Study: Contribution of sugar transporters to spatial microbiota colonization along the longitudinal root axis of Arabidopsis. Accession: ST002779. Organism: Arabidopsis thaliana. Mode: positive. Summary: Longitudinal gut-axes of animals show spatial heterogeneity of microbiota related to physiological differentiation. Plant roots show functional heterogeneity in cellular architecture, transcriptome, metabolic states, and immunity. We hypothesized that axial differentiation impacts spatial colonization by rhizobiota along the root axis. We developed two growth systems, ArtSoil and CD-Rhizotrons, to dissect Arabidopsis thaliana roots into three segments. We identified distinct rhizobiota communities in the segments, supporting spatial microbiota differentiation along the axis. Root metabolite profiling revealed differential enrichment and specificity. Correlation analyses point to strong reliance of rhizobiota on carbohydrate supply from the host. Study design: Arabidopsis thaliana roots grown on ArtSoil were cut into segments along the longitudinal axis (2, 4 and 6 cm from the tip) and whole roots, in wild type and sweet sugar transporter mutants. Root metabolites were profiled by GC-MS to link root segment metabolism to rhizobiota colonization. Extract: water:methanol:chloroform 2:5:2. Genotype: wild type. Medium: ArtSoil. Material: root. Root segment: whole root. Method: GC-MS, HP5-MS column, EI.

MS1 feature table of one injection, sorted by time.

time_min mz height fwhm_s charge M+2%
23.75 267.009 5.8e3 9 - -
23.75 207.211 4.7e3 3 - -
23.75 197.079 3.5e3 105 - -
23.77 405.084 6.6e3 162 - -
23.83 215.180 4.6e3 2 - -
23.83 473.423 3.6e3 2 1 -
23.93 218.203 3.8e3 2 - -
24.06 254.019 5.4e3 162 - -
24.06 217.099 3.7e3 11 1 -
24.10 327.029 8.9e3 39 - -
24.11 343.037 3.5e3 4 - -
24.20 192.996 4.2e3 9 - -
24.21 221.085 8.0e3 4 1 16
24.21 295.104 3.9e3 3 1 22
24.23 484.412 5.6e3 3 1 -
24.23 217.098 3.5e3 6 - -
24.24 192.994 4.1e3 2 1 -
24.25 217.101 3.7e3 2 - -
24.28 192.998 3.5e3 2 - -
24.36 192.995 4.4e3 4 - -
24.39 343.034 3.5e3 4 - -
24.43 343.038 3.4e3 2 - -
24.48 131.036 4.9e3 54 - -
24.48 327.032 9.2e3 3 - -
24.49 342.022 1.1e4 6 - -
24.49 339.045 3.5e3 4 - -
24.49 169.069 1.9e4 3 - -
24.49 295.106 1.8e4 3 1 20
24.49 267.006 1.3e4 5 - -
24.49 149.055 1.1e4 7 - -
24.49 129.072 1.0e4 3 1 24
24.49 326.972 9.1e3 3 1 -
24.49 129.036 4.8e3 2 - -
24.49 331.155 4.3e3 4 - -
24.49 147.174 4.2e3 6 - -
24.49 279.075 4.0e3 3 - -
24.49 268.014 3.4e3 5 - -
24.49 204.101 3.0e4 3 - -
24.49 503.112 2.5e4 3 1 35
24.49 271.120 1.4e4 3 1 14
24.49 451.221 1.3e4 3 1 21
24.49 415.041 1.1e4 4 1 28
24.49 369.125 1.1e4 3 1 26
24.49 243.124 9.9e3 4 1 -
24.49 191.092 9.0e3 4 - -
24.49 400.992 8.2e3 4 1 -
24.49 205.100 7.5e3 4 - -
24.49 343.027 7.5e3 5 - -
24.49 248.990 4.8e3 43 - -
24.49 230.116 3.6e3 4 - -
24.50 319.160 6.5e3 3 1 19
24.50 103.057 5.2e3 4 1 -
24.50 189.077 4.9e3 4 - -
24.50 450.213 4.0e3 4 - -
24.50 257.103 3.8e3 4 1 -
24.50 133.015 7.7e3 3 - -
24.51 192.997 4.2e3 8 - -
24.61 343.036 3.7e3 11 - -
24.61 327.029 9.0e3 22 - -
24.62 176.987 3.6e3 67 - -
24.63 131.037 4.7e3 24 - -
24.63 129.071 6.8e3 4 - -
24.63 129.037 5.3e3 4 - -
24.63 232.093 4.1e3 2 - -
24.64 217.100 2.2e4 3 1 12
24.64 450.214 1.5e4 3 1 24
24.64 169.069 1.1e4 3 1 11
24.64 243.124 9.9e3 3 1 -
24.64 271.119 9.0e3 3 - -
24.64 232.095 4.2e3 3 - -
24.64 117.037 4.0e3 4 - -
24.64 331.154 3.7e3 3 - -
24.65 133.018 7.0e3 2 - -
24.67 192.996 4.1e3 13 - -
24.75 179.090 5.6e3 3 - -
24.75 219.087 5.2e3 3 - -
24.75 238.103 4.4e3 3 1 -
24.75 217.100 5.9e3 1 - -
24.75 236.088 5.9e3 2 - -
24.76 488.373 6.8e3 3 1 13
24.76 192.998 3.7e3 3 - -
24.77 217.103 6.1e3 8 - -
24.78 267.009 5.5e3 12 - -
24.87 192.998 4.1e3 15 - -
24.92 355.081 6.7e3 6 - -
24.92 343.044 3.4e3 5 - -
24.92 405.094 5.7e3 6 - -
24.92 149.058 5.4e3 6 - -
24.92 248.996 4.5e3 6 - -
24.93 282.061 8.5e3 6 - -
24.93 341.029 1.3e4 6 1 -
24.93 327.040 7.8e3 2 - -
24.94 429.102 6.4e3 6 - -
24.95 331.072 4.8e3 1 - -
24.96 281.060 2.9e4 6 - -
24.96 253.024 1.8e4 5 - -
24.96 208.040 1.2e4 5 - -
24.97 254.025 4.8e3 5 - -
24.98 327.037 8.4e3 4 - -
24.98 283.059 5.8e3 6 1 -
24.99 147.070 3.6e4 6 - -
24.99 267.015 5.4e3 5 - -
24.99 217.110 4.7e3 1 - -
25.00 265.028 4.9e3 6 - -
25.00 324.999 3.8e3 6 - -
25.00 148.071 5.8e3 6 - -
25.02 204.100 4.1e3 9 - -
25.03 217.104 4.6e3 2 - -
25.04 267.010 5.2e3 5 - -
25.04 192.994 4.2e3 3 - -
25.05 129.073 5.5e3 9 - -
25.07 248.990 4.9e3 42 - -
25.07 217.100 4.9e3 9 - -
25.13 255.019 3.4e3 25 - -
25.19 192.996 4.0e3 8 - -
25.21 327.030 8.4e3 35 - -
25.32 327.027 7.6e3 2 - -
25.32 192.993 4.2e3 2 - -
25.38 221.086 6.4e3 5 1 -
25.41 192.998 3.8e3 3 - -
25.45 192.995 3.7e3 2 - -
25.46 192.999 4.2e3 5 - -
25.61 326.972 7.0e3 2 - -
25.62 415.041 7.3e3 6 1 29
25.62 369.125 6.9e3 4 1 26
25.62 221.086 3.6e4 4 1 15
25.62 295.105 1.0e4 4 1 22
25.62 327.033 8.3e3 2 - -
25.62 343.029 5.8e3 5 - -
25.62 400.993 5.5e3 4 1 -
25.62 503.112 1.6e4 4 1 36
25.62 149.055 7.4e3 58 - -
25.62 192.996 4.3e3 29 - -
25.65 193.000 3.6e3 2 - -
25.68 327.027 8.0e3 5 - -
25.68 343.033 4.2e3 3 - -
25.69 647.428 1.1e4 4 1 -
25.69 662.453 6.9e3 4 1 12
25.69 316.201 4.8e3 4 2 -
25.75 327.030 8.1e3 12 - -
25.83 217.099 3.5e3 3 - -
25.96 327.027 7.3e3 1 - -
